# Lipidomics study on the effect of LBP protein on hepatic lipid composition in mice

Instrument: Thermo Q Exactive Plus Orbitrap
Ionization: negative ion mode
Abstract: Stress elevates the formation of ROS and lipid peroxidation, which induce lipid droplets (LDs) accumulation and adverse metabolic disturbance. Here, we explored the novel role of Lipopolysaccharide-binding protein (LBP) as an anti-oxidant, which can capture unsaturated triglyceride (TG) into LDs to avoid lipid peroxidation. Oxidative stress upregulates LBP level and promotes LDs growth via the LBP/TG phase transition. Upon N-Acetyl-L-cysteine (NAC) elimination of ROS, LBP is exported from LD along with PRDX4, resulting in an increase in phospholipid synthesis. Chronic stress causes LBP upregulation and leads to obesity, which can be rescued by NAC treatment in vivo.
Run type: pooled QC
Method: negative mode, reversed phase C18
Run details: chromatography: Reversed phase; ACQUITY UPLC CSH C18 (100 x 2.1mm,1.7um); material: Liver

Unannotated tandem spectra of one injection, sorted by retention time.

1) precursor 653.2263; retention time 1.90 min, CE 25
strong (>30%): 115.920 158.975
medium (5-30%): 167.143 227.194 227.215 301.233 473.283 624.663

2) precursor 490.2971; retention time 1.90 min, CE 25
strong (>30%): 180.066 279.233 284.114 490.294
medium (5-30%): 210.055 229.272 283.109 293.250 446.305
weak (<5%): 134.967 151.127 301.203

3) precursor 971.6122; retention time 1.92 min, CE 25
strong (>30%): 279.233 476.278
weak (<5%): 196.038 214.047 255.232 476.199

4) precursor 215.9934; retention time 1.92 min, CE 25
strong (>30%): 215.993
weak (<5%): 115.019 144.008

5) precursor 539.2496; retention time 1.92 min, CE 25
strong (>30%): 479.298 493.243
medium (5-30%): 224.132 225.049 253.218 254.220 255.233 277.217 293.176 335.156 480.305
weak (<5%): 97.134 140.026 146.835

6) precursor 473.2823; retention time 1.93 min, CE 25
strong (>30%): 473.282
weak (<5%): 301.212 457.256

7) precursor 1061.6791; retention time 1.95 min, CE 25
strong (>30%): 255.233 281.248 480.309 506.325
medium (5-30%): 540.331 566.346
weak (<5%): 224.070 242.079 505.313

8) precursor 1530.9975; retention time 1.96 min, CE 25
strong (>30%): 255.233 480.310 481.313
medium (5-30%): 256.236 540.331 541.336
weak (<5%): 224.069

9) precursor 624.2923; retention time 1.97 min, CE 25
strong (>30%): 101.023 128.959 129.018 255.233 480.310 564.330
medium (5-30%): 110.933 120.866 129.054 168.042 194.846 282.139 301.208 436.316

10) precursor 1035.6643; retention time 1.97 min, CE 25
strong (>30%): 255.233 480.310
medium (5-30%): 540.331
weak (<5%): 224.069

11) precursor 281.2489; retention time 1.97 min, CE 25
strong (>30%): 281.249
weak (<5%): 281.175 281.217 281.285

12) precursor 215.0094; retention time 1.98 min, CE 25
strong (>30%): 215.009
weak (<5%): 214.960 214.970 215.048 215.058 215.073 215.128
